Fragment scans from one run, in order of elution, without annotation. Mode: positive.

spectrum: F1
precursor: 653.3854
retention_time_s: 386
# MZ,RelativeIntensity
653.3875,1.000
554.2596,0.128
641.4745,0.118
477.3538,0.107
649.4534,0.104
542.2317,0.102
137.0666,0.099
239.2304,0.096
503.2178,0.086
237.1447,0.083
395.1560,0.083
129.9904,0.080
520.2408,0.080
304.0906,0.078
467.0831,0.078
332.2329,0.075
534.1852,0.075
237.0221,0.074
379.1513,0.074
581.2183,0.074
241.0378,0.072
339.8253,0.072

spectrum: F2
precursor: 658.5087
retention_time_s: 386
# MZ,RelativeIntensity
658.5111,1.000
595.3140,0.363
641.4753,0.363
166.0880,0.322
342.2070,0.322
356.1833,0.322
363.2878,0.315
360.9509,0.303
459.2518,0.303
131.0773,0.292
163.0674,0.292
487.2465,0.292
652.7396,0.280
259.0946,0.274
335.1087,0.274
418.0826,0.274
483.2480,0.274
655.2877,0.274
158.9684,0.268
177.1117,0.268
442.1451,0.268
554.2506,0.268

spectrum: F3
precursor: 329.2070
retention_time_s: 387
# MZ,RelativeIntensity
329.2067,1.000
257.1949,0.044
327.1855,0.036
133.1062,0.029
254.2032,0.029
128.0641,0.027
115.0366,0.026
225.1116,0.026
212.0683,0.025
249.1827,0.025
141.0706,0.024
160.9872,0.024
318.1674,0.024
123.1148,0.024
205.0979,0.024
327.2384,0.023
308.1542,0.023
196.0056,0.022
257.2523,0.022
263.2534,0.022
253.2774,0.022
316.1470,0.022

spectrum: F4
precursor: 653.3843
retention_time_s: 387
# MZ,RelativeIntensity
653.3846,1.000
650.4550,0.394
649.4454,0.241
651.4503,0.135
353.1932,0.085
192.1156,0.081
117.0907,0.077
177.1045,0.075
137.1061,0.074
502.3025,0.074
611.1761,0.074
651.3998,0.074
474.2201,0.073
260.8948,0.068
223.0440,0.067
147.0714,0.064
337.1775,0.064
423.7581,0.064
552.4384,0.064
347.1990,0.063
395.4168,0.063
453.7965,0.063

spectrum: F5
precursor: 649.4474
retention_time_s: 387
# MZ,RelativeIntensity
649.4486,1.000
339.2162,0.097
268.9644,0.085
448.8705,0.085
178.0939,0.083
123.0795,0.081
590.0223,0.078
633.1132,0.078
143.0538,0.075
345.2288,0.073
621.2254,0.072
154.9413,0.070
172.0293,0.070
183.0551,0.067
567.3527,0.067
371.0676,0.066
543.2513,0.066
580.6805,0.066
632.2821,0.066
357.2130,0.064
418.2288,0.064
647.3195,0.064

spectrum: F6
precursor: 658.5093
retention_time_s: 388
# MZ,RelativeIntensity
658.5095,1.000
655.3922,0.503
654.3798,0.412
95.0498,0.333
303.1921,0.315
429.2043,0.315
654.4640,0.291
537.7542,0.285
357.1867,0.279
546.2569,0.279
203.9820,0.273
575.3452,0.273
355.2708,0.267
641.3076,0.267
603.3825,0.255
133.0833,0.249
393.1799,0.249
486.2318,0.249
264.0710,0.242
359.1756,0.242
385.2600,0.242
493.2747,0.242

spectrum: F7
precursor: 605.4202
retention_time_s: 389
# MZ,RelativeIntensity
605.4184,1.000
233.2190,0.075
603.8610,0.072
179.0724,0.069
321.2488,0.069
194.9312,0.068
565.0976,0.068
549.3560,0.065
219.0518,0.064
256.1646,0.064
369.8298,0.064
531.2791,0.064
133.0808,0.063
249.8960,0.063
265.2493,0.061
452.1904,0.061
591.3586,0.061
435.1993,0.060
523.3039,0.060
523.2629,0.059
559.2459,0.059
272.1396,0.057

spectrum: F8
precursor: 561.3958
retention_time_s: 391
# MZ,RelativeIntensity
561.3974,1.000
221.1428,0.072
436.2263,0.072
278.0324,0.067
537.3207,0.066
512.7546,0.065
206.1797,0.064
448.1457,0.064
202.0565,0.063
193.1073,0.060
285.1227,0.060
288.9186,0.059
329.2016,0.058
361.0832,0.058
219.0404,0.055
426.7875,0.053
187.1440,0.052
330.1718,0.052
414.2090,0.052
460.8537,0.052
269.1506,0.051
376.1845,0.050

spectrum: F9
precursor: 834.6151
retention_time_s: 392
# MZ,RelativeIntensity
834.6085,1.000
226.9512,0.553
830.5303,0.454
697.3240,0.397
247.0916,0.383
315.2807,0.354
349.2122,0.347
264.9743,0.340
371.1828,0.340
169.0922,0.333
303.1853,0.333
565.2595,0.333
133.0833,0.326
255.0672,0.319
509.2542,0.319
771.4821,0.319
313.2871,0.312
363.0639,0.305
267.0583,0.298
735.9602,0.298
147.0763,0.291
283.1534,0.291

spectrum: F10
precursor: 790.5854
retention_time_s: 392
# MZ,RelativeIntensity
790.5848,1.000
628.5944,0.241
109.0975,0.236
297.1303,0.232
773.5783,0.227
217.0830,0.222
217.1065,0.222
695.9949,0.222
155.0926,0.217
319.0984,0.217
297.2023,0.212
265.1622,0.207
334.1038,0.207
366.0318,0.207
313.2660,0.202
389.1610,0.202
509.2856,0.202
563.4485,0.202
325.1065,0.197
459.2998,0.197
133.0788,0.192
208.0760,0.192

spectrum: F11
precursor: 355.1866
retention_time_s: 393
# MZ,RelativeIntensity
355.1859,1.000
339.2455,0.030
291.0783,0.028
294.1083,0.028
313.1798,0.028
248.0967,0.026
162.9706,0.025
227.1251,0.025
310.1769,0.025
150.1357,0.024
262.0928,0.023
267.1557,0.023
270.9034,0.023
318.2845,0.023
314.1329,0.022
124.9702,0.021
226.9458,0.021
353.1815,0.021
240.1577,0.020
353.1356,0.020
170.9685,0.020
231.0571,0.020

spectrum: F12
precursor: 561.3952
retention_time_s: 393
# MZ,RelativeIntensity
561.3964,1.000
521.2076,0.083
165.0940,0.069
551.2268,0.066
273.1192,0.064
48.0101,0.062
406.2191,0.057
486.3589,0.057
497.1501,0.056
541.2953,0.055
207.0979,0.053
286.3134,0.052
213.0084,0.051
291.1598,0.049
512.6956,0.049
318.1495,0.046
433.2878,0.046
521.1758,0.046
522.2187,0.046
292.1285,0.045
532.8452,0.045
558.3431,0.045

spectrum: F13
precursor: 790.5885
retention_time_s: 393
# MZ,RelativeIntensity
790.5886,1.000
786.5106,0.387
221.1367,0.296
341.1508,0.280
788.4333,0.269
748.8555,0.258
307.1243,0.253
596.6690,0.253
770.1428,0.253
177.1098,0.237
133.0947,0.231
305.1776,0.231
476.2202,0.231
277.0938,0.226
427.8774,0.226
743.4677,0.226
531.2338,0.220
787.3719,0.215
304.2014,0.210
771.3364,0.210
388.2542,0.204
497.3410,0.204

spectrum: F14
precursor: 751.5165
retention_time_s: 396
# MZ,RelativeIntensity
751.5133,1.000
748.5667,0.040
747.5511,0.023
608.4767,0.021
714.3967,0.021
314.2912,0.020
749.4337,0.020
465.1138,0.020
349.1184,0.020
236.1215,0.019
133.0817,0.018
405.1561,0.018
748.4623,0.018
381.2188,0.018
419.1651,0.018
226.9498,0.018
280.2298,0.018
499.1795,0.018
233.1246,0.017
275.1982,0.017
177.1123,0.017
656.8173,0.017

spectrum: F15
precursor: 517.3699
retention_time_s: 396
# MZ,RelativeIntensity
517.3690,1.000
497.4112,0.037
167.1434,0.036
501.3519,0.035
270.1991,0.034
415.2145,0.032
457.0790,0.032
304.1939,0.032
514.3073,0.032
515.2797,0.032
425.8536,0.030
471.3198,0.030
306.2002,0.029
313.1948,0.029
414.8298,0.029
489.3255,0.029
223.1208,0.029
449.6754,0.028
449.7134,0.028
514.2056,0.028
322.8667,0.027
403.1834,0.027

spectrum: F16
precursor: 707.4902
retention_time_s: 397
# MZ,RelativeIntensity
707.4906,1.000
313.2717,0.020
703.5406,0.019
225.1096,0.017
314.2709,0.015
692.6068,0.013
601.3895,0.013
704.5433,0.012
340.2068,0.012
501.1523,0.011
287.1831,0.011
463.3409,0.011
165.9391,0.011
215.1459,0.011
418.1148,0.011
705.3692,0.011
353.1993,0.010
546.4291,0.010
565.8083,0.010
413.2979,0.010
661.4993,0.010
490.2162,0.010

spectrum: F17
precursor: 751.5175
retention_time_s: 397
# MZ,RelativeIntensity
751.5161,1.000
748.5707,0.041
596.2317,0.034
749.5721,0.033
606.3098,0.029
459.2228,0.029
747.5642,0.028
541.2445,0.023
697.1345,0.023
242.9231,0.023
749.3269,0.023
255.1688,0.022
381.1301,0.022
510.2291,0.022
748.8013,0.021
128.9508,0.021
593.3220,0.021
363.1775,0.020
507.3693,0.020
539.3384,0.020
687.3369,0.020
193.1405,0.020

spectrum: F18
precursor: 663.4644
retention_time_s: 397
# MZ,RelativeIntensity
663.4647,1.000
661.3591,0.036
176.1047,0.031
291.0920,0.030
387.2432,0.029
351.2420,0.028
642.4825,0.028
446.1968,0.026
627.3794,0.026
219.1110,0.026
476.2203,0.026
621.3346,0.025
385.1702,0.025
535.7668,0.024
416.2529,0.024
243.1713,0.022
611.2205,0.022
619.2774,0.022
119.0827,0.022
371.1942,0.022
377.2119,0.022
271.1132,0.021

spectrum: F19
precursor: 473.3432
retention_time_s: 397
# MZ,RelativeIntensity
473.3407,1.000
373.2023,0.077
115.0771,0.076
184.1149,0.076
413.3870,0.076
434.2247,0.074
338.3078,0.068
369.7193,0.068
223.2016,0.067
414.0185,0.067
298.2805,0.063
299.1646,0.063
313.2518,0.060
471.1262,0.058
232.1294,0.053
470.7936,0.053
327.1120,0.050

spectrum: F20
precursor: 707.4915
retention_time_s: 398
# MZ,RelativeIntensity
707.4910,1.000
313.2756,0.033
464.3464,0.021
151.0752,0.021
703.5328,0.018
673.9926,0.017
614.8234,0.017
463.3447,0.016
419.1863,0.015
361.4276,0.014
388.8432,0.013
581.7176,0.013
705.5430,0.013
175.0948,0.013
299.1787,0.013
107.0842,0.012
207.0724,0.012
253.9814,0.012
653.2941,0.012
675.3470,0.012
353.2333,0.012
434.2874,0.012

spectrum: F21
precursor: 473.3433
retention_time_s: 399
# MZ,RelativeIntensity
473.3441,1.000
175.1237,0.046
129.0888,0.044
144.0818,0.044
471.3125,0.044
243.1405,0.043
426.7466,0.043
133.0813,0.041
403.7043,0.041
197.1108,0.040
94.0629,0.039
405.2173,0.039
163.0877,0.038
196.0838,0.038
354.1879,0.037
217.1623,0.036
224.9118,0.036
455.1335,0.036
313.1887,0.035
410.2813,0.035
454.1702,0.035
405.1653,0.035

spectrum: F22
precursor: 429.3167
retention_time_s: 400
# MZ,RelativeIntensity
429.3177,1.000
426.7502,0.078
226.9497,0.068
397.2316,0.052
367.7548,0.045
131.0818,0.044
177.1098,0.044
319.2120,0.044
359.2170,0.044
408.7101,0.044
329.1815,0.042
174.0322,0.041
232.1203,0.041
267.2046,0.040
311.2751,0.040
380.9630,0.040
156.0383,0.039
155.0975,0.039
265.1653,0.038
218.0311,0.035
326.2018,0.035
156.9870,0.034

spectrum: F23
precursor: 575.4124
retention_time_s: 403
# MZ,RelativeIntensity
575.4110,1.000
219.1284,0.028
572.4582,0.025
124.0417,0.018
135.1160,0.018
134.0723,0.017
556.5898,0.017
423.2186,0.016
445.2340,0.016
364.1601,0.015
551.2777,0.015
273.2702,0.015
451.3064,0.015
213.1680,0.014
243.0810,0.014
510.9030,0.014
167.1049,0.014
287.9354,0.014
420.1761,0.014
273.1321,0.013
386.2446,0.013
519.3163,0.013

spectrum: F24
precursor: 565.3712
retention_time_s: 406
# MZ,RelativeIntensity
565.3672,1.000
313.2657,0.096
527.3415,0.093
332.1164,0.091
177.1123,0.086
227.0987,0.084
487.2458,0.084
250.1134,0.082
446.2765,0.081
501.3124,0.081
510.0040,0.079
324.1845,0.077
121.0695,0.074
343.1903,0.074
375.2351,0.074
403.2759,0.074
529.6980,0.074
487.0833,0.072
226.9458,0.070
277.1766,0.070
281.1471,0.070
303.1746,0.070

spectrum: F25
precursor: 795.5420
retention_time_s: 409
# MZ,RelativeIntensity
795.5421,1.000
313.2781,0.133
727.4957,0.120
506.6697,0.114
339.2490,0.108
757.6005,0.108
241.0992,0.106
184.1039,0.104
344.1532,0.102
793.5660,0.100
226.9445,0.094
481.2672,0.094
227.9543,0.092
725.4196,0.092
793.4931,0.088
527.3322,0.086
372.3067,0.084
529.1071,0.084
670.6884,0.084
257.0702,0.082
319.1904,0.082
487.2325,0.082

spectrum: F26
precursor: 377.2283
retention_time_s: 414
# MZ,RelativeIntensity
377.2288,1.000
375.2531,0.279
195.1214,0.118
117.0691,0.094
133.0848,0.089
187.1056,0.086
134.0999,0.075
141.1603,0.074
339.6779,0.072
359.7186,0.068
347.6587,0.066
129.0614,0.061
171.1141,0.061
256.1296,0.061
196.1280,0.057
197.1160,0.057
295.0681,0.057
327.1872,0.057
330.1315,0.057
309.2009,0.054
353.8576,0.054

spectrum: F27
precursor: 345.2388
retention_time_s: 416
# MZ,RelativeIntensity
345.2369,1.000
343.1717,0.095
136.8311,0.081
310.1872,0.078
270.3204,0.075
327.1548,0.075
336.2349,0.072
297.8747,0.070
299.1884,0.070
137.0990,0.067
307.2112,0.067
242.9694,0.065
303.2403,0.064
243.0221,0.062
271.0637,0.062
301.1919,0.062
302.9042,0.062
343.2281,0.059
267.9466,0.058
177.1149,0.056
209.1047,0.056
278.2378,0.056

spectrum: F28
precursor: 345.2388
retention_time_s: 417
# MZ,RelativeIntensity
345.2392,1.000
343.2256,0.517
301.2156,0.134
126.0472,0.078
175.1160,0.078
306.1870,0.071
301.1717,0.066
181.0947,0.064
220.1878,0.064
270.3193,0.062
335.1961,0.061
163.0673,0.057
211.1531,0.057
267.2242,0.055
293.1911,0.053
199.0154,0.051
86.8687,0.050
327.1949,0.050
329.2430,0.050
343.1872,0.050

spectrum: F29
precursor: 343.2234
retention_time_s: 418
# MZ,RelativeIntensity
343.2241,1.000
341.2598,0.022
341.1996,0.016
325.6705,0.013
188.0792,0.012
230.0602,0.012
286.3173,0.012
325.2180,0.012
111.1109,0.012
287.7403,0.012
106.0364,0.012
254.1401,0.011
320.1875,0.011
332.1134,0.011
324.1888,0.011
150.8905,0.011
223.9369,0.011
245.2213,0.011
237.1601,0.010
336.1591,0.010
319.1946,0.010
131.0842,0.010

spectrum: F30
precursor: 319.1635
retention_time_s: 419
# MZ,RelativeIntensity
319.1630,1.000
224.1156,0.124
161.0936,0.094
157.1020,0.093
305.0772,0.080
317.1461,0.078
229.1677,0.077
241.1244,0.077
256.0538,0.075
126.9966,0.072
308.1791,0.070
197.1024,0.068
222.0649,0.068
117.0715,0.067
173.1277,0.067
133.1041,0.064
179.0010,0.064
173.0204,0.062
243.1375,0.062
302.1987,0.062
191.1075,0.059
278.0791,0.059

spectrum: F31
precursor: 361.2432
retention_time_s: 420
# MZ,RelativeIntensity
361.2431,1.000
313.1443,0.130
359.2061,0.099
359.0964,0.075
311.1172,0.059
201.0252,0.057
335.1851,0.057
54.0078,0.056
123.0442,0.055
287.0853,0.055
273.0305,0.053
330.2115,0.053
104.9671,0.051
335.1486,0.051
322.6635,0.050
245.0185,0.048
147.1101,0.047
359.3680,0.047
228.9653,0.046
227.8974,0.045
173.0049,0.038

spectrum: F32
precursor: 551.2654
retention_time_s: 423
# MZ,RelativeIntensity
551.2643,1.000
533.2576,0.145
523.2678,0.115
421.2380,0.072
524.2643,0.068
451.2461,0.051
462.2313,0.049
445.9568,0.045
522.2200,0.043
525.2714,0.041
479.2745,0.041
480.2592,0.037
464.8267,0.033
505.7068,0.033
283.2032,0.032
462.2899,0.032
518.2233,0.032
279.9069,0.032
279.1948,0.031
534.2576,0.030
432.6993,0.029
438.2383,0.029

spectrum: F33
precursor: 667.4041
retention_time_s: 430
# MZ,RelativeIntensity
345.2379,1.000
346.2400,0.321
667.4086,0.269
347.2453,0.102
649.3919,0.102
663.4449,0.099
662.7280,0.070
340.2102,0.068
360.3040,0.067
361.1735,0.067
159.1188,0.066
602.7174,0.062
397.0092,0.061
625.1651,0.061
522.7990,0.059
394.2499,0.058
478.8862,0.054
207.1007,0.053
261.1712,0.053
238.7900,0.052
206.1023,0.051
440.9692,0.051

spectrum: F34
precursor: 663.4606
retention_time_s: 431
# MZ,RelativeIntensity
345.2379,1.000
663.4524,0.344
661.4052,0.115
346.2440,0.110
375.1733,0.096
311.1836,0.091
604.3016,0.090
243.0874,0.086
273.2144,0.085
513.2904,0.082
648.3981,0.080
240.0959,0.078
421.1806,0.075
275.9717,0.074
341.1552,0.074
644.4056,0.074
180.0754,0.072
406.6763,0.072
468.7141,0.072
541.3043,0.072
303.0602,0.070
337.1992,0.070

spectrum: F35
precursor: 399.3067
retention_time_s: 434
# MZ,RelativeIntensity
399.3066,1.000
311.2925,0.122
327.7168,0.099
381.1804,0.086
160.0466,0.081
397.7353,0.073
182.1003,0.067
138.1100,0.064
261.1101,0.063
120.0816,0.061
278.1018,0.060
357.1790,0.058
151.1470,0.057
377.1382,0.055
397.3058,0.055
329.1813,0.054
352.1376,0.054
376.1378,0.054
379.3330,0.054
397.1991,0.049
321.2363,0.040

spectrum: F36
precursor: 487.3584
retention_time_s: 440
# MZ,RelativeIntensity
487.3607,1.000
485.2869,0.225
485.7877,0.215
481.2989,0.105
445.7057,0.098
485.5262,0.096
177.1127,0.093
424.6525,0.091
429.2420,0.091
354.9451,0.089
483.2534,0.089
444.2195,0.086
324.3214,0.084
434.5116,0.084
361.1024,0.083
383.1562,0.081
256.9879,0.079
183.0446,0.077
385.6513,0.077
120.0165,0.076
147.0789,0.076
155.0085,0.076

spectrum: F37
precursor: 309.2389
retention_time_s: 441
# MZ,RelativeIntensity
309.2390,1.000
210.0269,0.133
165.0889,0.122
214.9736,0.119
260.1494,0.117
307.2198,0.117
267.1166,0.113
289.1629,0.113
149.0208,0.102
256.1330,0.100
161.1008,0.097
165.8621,0.097
200.0864,0.097
155.1048,0.095
224.0288,0.095
291.2481,0.095
151.0712,0.093
159.1163,0.093
225.0518,0.093
137.0897,0.091
205.8967,0.091
109.1016,0.089

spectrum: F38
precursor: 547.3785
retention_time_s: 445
# MZ,RelativeIntensity
521.2531,1.000
449.1936,0.702
522.2517,0.664
545.2797,0.635
463.2094,0.596
523.2567,0.586
201.1660,0.529
226.9486,0.529
545.3126,0.500
448.1154,0.490
507.7586,0.490
507.2052,0.481
298.1632,0.471
330.1567,0.471
159.0910,0.461
405.2444,0.461
426.4824,0.461
206.1066,0.452
530.7470,0.452
317.2126,0.442
403.2036,0.442
460.2249,0.442

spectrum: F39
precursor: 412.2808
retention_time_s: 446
# MZ,RelativeIntensity
412.2805,1.000
354.3036,0.110
173.0804,0.103
118.0878,0.099
167.0022,0.097
357.1603,0.090
329.1020,0.085
356.8444,0.083
409.2333,0.083
359.7000,0.079
227.0568,0.078
374.6956,0.078
376.2769,0.078
372.1610,0.074
392.3712,0.074
355.3608,0.072
161.1287,0.070
347.1949,0.069
397.3109,0.065
409.1566,0.047

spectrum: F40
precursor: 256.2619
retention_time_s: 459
# MZ,RelativeIntensity
256.2625,1.000
233.0948,0.018
233.8186,0.017
158.1463,0.017
217.1182,0.017
75.9803,0.016
212.1293,0.016
213.0405,0.015
215.0847,0.014
165.1248,0.014
129.1317,0.014
254.1780,0.013
173.0831,0.013
241.1088,0.013

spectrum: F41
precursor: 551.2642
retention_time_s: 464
# MZ,RelativeIntensity
551.2643,1.000
533.2551,0.143
534.2549,0.055
461.2240,0.052
460.2242,0.048
505.2542,0.035
522.2233,0.033
523.2721,0.031
463.2160,0.030
445.2019,0.025
448.1838,0.025
507.2501,0.023
524.2715,0.020
490.2271,0.020
549.3925,0.020
449.2329,0.019
548.3785,0.019
508.2050,0.018
506.4600,0.018
521.2329,0.018
462.2821,0.017
494.2285,0.016

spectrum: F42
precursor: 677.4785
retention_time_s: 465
# MZ,RelativeIntensity
677.4764,1.000
245.1776,0.110
403.2165,0.091
161.0632,0.089
291.8194,0.083
331.0658,0.083
394.8712,0.083
421.2834,0.083
273.1853,0.081
537.2839,0.079
561.4049,0.078
604.2927,0.076
624.9023,0.076
674.4420,0.074
399.3491,0.073
475.3177,0.073
659.3873,0.073
661.4282,0.073
675.4209,0.073
283.1702,0.071
401.2645,0.071
453.1866,0.071

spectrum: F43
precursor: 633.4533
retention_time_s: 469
# MZ,RelativeIntensity
633.4526,1.000
631.3181,0.082
631.5633,0.082
123.0772,0.068
566.7930,0.067
251.0554,0.065
478.1112,0.064
492.2759,0.063
556.2849,0.061
566.8972,0.061
173.1274,0.059
355.3231,0.059
599.3992,0.058
293.1202,0.057
527.3414,0.056
117.0670,0.053
253.9873,0.052
385.1972,0.052
617.4160,0.052
630.4212,0.052
526.2039,0.051
631.4711,0.051

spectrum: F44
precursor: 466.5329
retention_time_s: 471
# MZ,RelativeIntensity
466.5325,1.000
463.7686,0.112
215.0991,0.078
464.7238,0.071
280.8869,0.065
129.0683,0.063
364.2363,0.062
183.0392,0.057
201.0927,0.057
161.0983,0.054
464.7711,0.053
166.0826,0.050
167.0973,0.050
230.0778,0.050
298.1360,0.050
212.0951,0.049
262.9186,0.049
263.1789,0.049
305.1114,0.049
185.0991,0.048
404.8922,0.048
129.9834,0.047

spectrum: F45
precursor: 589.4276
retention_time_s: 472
# MZ,RelativeIntensity
589.4266,1.000
587.3644,0.140
431.3467,0.062
286.1080,0.061
570.4476,0.060
508.4365,0.056
574.2234,0.056
314.8529,0.055
551.8250,0.051
433.3166,0.050
579.0507,0.050
201.0730,0.049
267.0938,0.049
273.1798,0.049
297.1745,0.049
574.3904,0.049
241.1271,0.048
256.1711,0.048
337.2029,0.048
406.9092,0.048
447.3198,0.047
221.1485,0.046

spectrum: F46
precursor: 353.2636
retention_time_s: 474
# MZ,RelativeIntensity
353.2676,1.000
109.1020,0.483
268.1327,0.345
331.3019,0.335
288.9211,0.325
349.8818,0.305
306.1416,0.256
100.9881,0.246
116.0678,0.232
146.0883,0.232
226.9473,0.227
311.1558,0.227
160.1348,0.222
338.1541,0.222
119.0871,0.217
216.9292,0.217
171.1351,0.212
202.9004,0.212
293.1808,0.212
337.9857,0.212
349.1812,0.212
143.0872,0.207

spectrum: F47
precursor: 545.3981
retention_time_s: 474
# MZ,RelativeIntensity
545.4031,1.000
475.2957,0.092
247.1979,0.090
466.5237,0.090
243.2179,0.088
407.1986,0.085
455.2435,0.083
477.2590,0.083
503.2423,0.083
143.0753,0.081
262.1823,0.081
315.1428,0.081
190.0988,0.080
245.1493,0.080
506.2536,0.078
243.1186,0.076
277.0840,0.076
476.9112,0.076
156.0955,0.075
379.2285,0.075
447.4422,0.075
259.2418,0.073

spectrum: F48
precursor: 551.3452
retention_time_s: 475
# MZ,RelativeIntensity
549.2482,1.000
549.3204,0.120
521.2714,0.090
425.2262,0.088
409.2777,0.087
522.2693,0.082
115.0366,0.081
155.0826,0.078
477.2296,0.078
394.7483,0.076
196.1003,0.074
226.9519,0.073
262.9886,0.073
488.2527,0.073
466.7129,0.071
490.2186,0.071
516.2441,0.071
281.2741,0.068
288.9313,0.068
481.2686,0.065
549.3893,0.065
273.2607,0.064

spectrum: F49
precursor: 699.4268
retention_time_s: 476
# MZ,RelativeIntensity
699.4284,1.000
569.3005,0.288
393.2614,0.185
499.2482,0.146
345.0769,0.142
570.2964,0.123
215.0197,0.116
401.1475,0.106
430.9196,0.094
315.0778,0.083
183.1201,0.078
506.3801,0.077
557.2847,0.077
436.2021,0.076
527.3086,0.074
95.0501,0.072
157.0497,0.072
695.4554,0.072
449.3270,0.067
443.1782,0.064
498.9092,0.064
336.0681,0.063

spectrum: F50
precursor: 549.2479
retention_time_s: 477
# MZ,RelativeIntensity
549.2495,1.000
546.4063,0.099
547.3706,0.086
521.2407,0.066
477.2356,0.051
476.2185,0.048
547.2363,0.047
478.2447,0.045
291.2179,0.039
362.9389,0.039
370.7919,0.038
438.2253,0.038
446.2309,0.037
520.2081,0.036
383.1887,0.036
531.0096,0.036
419.2274,0.035
299.1580,0.034
351.2456,0.034
412.6996,0.033
481.2627,0.033
199.1559,0.031

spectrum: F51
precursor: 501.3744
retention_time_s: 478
# MZ,RelativeIntensity
501.3737,1.000
316.1260,0.101
225.0939,0.090
158.9579,0.088
369.2261,0.086
226.9513,0.085
372.2190,0.085
149.1304,0.081
397.1169,0.079
499.2888,0.079
273.2017,0.077
244.0227,0.076
376.1499,0.076
415.2184,0.076
490.5427,0.076
320.8537,0.070
491.1115,0.070
177.0835,0.068
382.1725,0.068
485.3535,0.067
201.0846,0.065
171.1066,0.063

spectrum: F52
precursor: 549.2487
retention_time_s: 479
# MZ,RelativeIntensity
549.2491,1.000
547.3735,0.264
143.0847,0.131
155.0627,0.125
319.2190,0.110
477.2979,0.106
476.2084,0.104
145.1035,0.102
401.2560,0.102
302.2743,0.100
419.2142,0.100
129.0683,0.098
241.1642,0.098
261.1185,0.098
511.3354,0.098
299.2011,0.096
488.4988,0.094
163.0723,0.090
309.1472,0.090
365.1600,0.086
483.2605,0.086
522.2714,0.086

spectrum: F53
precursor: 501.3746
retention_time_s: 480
# MZ,RelativeIntensity
501.3740,1.000
459.2569,0.101
438.6655,0.092
464.3210,0.092
301.1716,0.090
499.3651,0.090
310.1490,0.081
455.8723,0.079
158.9608,0.075
279.0554,0.075
462.2946,0.070
442.7979,0.068
90.9730,0.066
226.9503,0.064
487.2788,0.059

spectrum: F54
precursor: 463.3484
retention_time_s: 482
# MZ,RelativeIntensity
463.3464,1.000
242.2828,0.185
461.3145,0.161
358.8288,0.153
444.3407,0.150
142.9468,0.147
461.7899,0.147
228.0959,0.139
283.1969,0.139
203.1756,0.136
149.0185,0.120
430.6944,0.120
183.1252,0.117
149.0477,0.114
298.9617,0.112
443.3176,0.112
273.2312,0.104
239.0364,0.098
251.1503,0.098
460.2888,0.098
131.0682,0.095
243.1435,0.095

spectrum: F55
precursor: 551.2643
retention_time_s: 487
# MZ,RelativeIntensity
551.2673,1.000
549.2484,0.941
476.2209,0.419
533.2536,0.258
478.2291,0.220
521.2488,0.212
477.2284,0.135
345.2325,0.132
522.2337,0.125
534.2539,0.123
481.2652,0.121
450.2299,0.119
523.2686,0.114
288.1455,0.103
487.2402,0.101
423.3080,0.097
402.2340,0.095
418.1682,0.092
129.0820,0.088
158.9660,0.088
253.0972,0.086
311.1245,0.086

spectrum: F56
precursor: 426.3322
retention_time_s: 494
# MZ,RelativeIntensity
426.3343,1.000
288.9157,0.078
237.0493,0.067
294.1867,0.066
263.0658,0.063
424.2742,0.062
274.1693,0.058
285.1156,0.058
424.3357,0.050
220.9353,0.049
252.1888,0.049
281.8517,0.049
423.4260,0.049
264.1775,0.048
263.2079,0.046
385.1698,0.045
236.8685,0.044
243.1183,0.044
261.9662,0.043

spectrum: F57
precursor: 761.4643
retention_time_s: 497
# MZ,RelativeIntensity
761.4643,1.000
599.4124,0.226
226.9550,0.112
394.9027,0.074
559.1810,0.069
331.0766,0.066
717.3219,0.061
182.1058,0.060
263.1437,0.060
694.4153,0.060
229.0076,0.059
291.1295,0.059
327.2237,0.059
441.2247,0.059
695.4332,0.059
744.9723,0.059
267.0681,0.055
552.7283,0.055
351.1750,0.054
582.5048,0.054
175.0288,0.051
600.4039,0.051

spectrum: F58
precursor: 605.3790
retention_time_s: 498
# MZ,RelativeIntensity
559.2354,1.000
577.2419,0.649
591.2659,0.598
521.2413,0.580
515.2464,0.565
531.2335,0.565
550.2620,0.533
549.2465,0.444
476.2138,0.351
504.2036,0.346
486.2046,0.336
154.0014,0.308
407.2269,0.308
475.2049,0.304
265.9560,0.294
551.2656,0.294
477.2198,0.290
383.6796,0.280
497.2415,0.280
513.2296,0.276
470.2153,0.266
485.2227,0.266

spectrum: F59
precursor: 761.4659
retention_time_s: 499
# MZ,RelativeIntensity
761.4626,1.000
600.4133,0.098
759.4775,0.080
599.4128,0.079
623.1825,0.067
398.3740,0.064
143.1040,0.061
419.1906,0.061
465.2485,0.061
631.2676,0.061
282.2702,0.059
559.8172,0.059
123.1239,0.055
299.1946,0.055
336.2029,0.053
418.8728,0.053
571.2287,0.053
566.8986,0.052
305.3451,0.050
695.3942,0.050
442.3255,0.049
591.3293,0.049

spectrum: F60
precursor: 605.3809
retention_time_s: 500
# MZ,RelativeIntensity
559.2307,1.000
591.2572,0.855
605.3813,0.797
549.2466,0.645
532.2415,0.638
603.3638,0.616
515.2499,0.594
550.2524,0.580
476.2598,0.572
535.2606,0.500
602.3521,0.500
311.1595,0.493
486.2365,0.478
483.2348,0.471
521.2479,0.464
479.2398,0.457
531.2372,0.457
315.1935,0.449
103.9805,0.398
309.3295,0.398
303.1369,0.391
419.8547,0.391

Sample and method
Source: Cyanobacteria
Acquired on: maXis
Preparation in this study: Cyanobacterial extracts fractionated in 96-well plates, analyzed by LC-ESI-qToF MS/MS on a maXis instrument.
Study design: A library of chromatographic fractions from cyanobacteria collections was profiled by LC-MS/MS for molecular networking and natural product discovery. Runs are plate-well fractions plus DMSO and solvent blanks; no treatment comparison is designed.
Method: LC-ESI-qToF MS/MS, maXis
Study: Cyanobacteria
Accession: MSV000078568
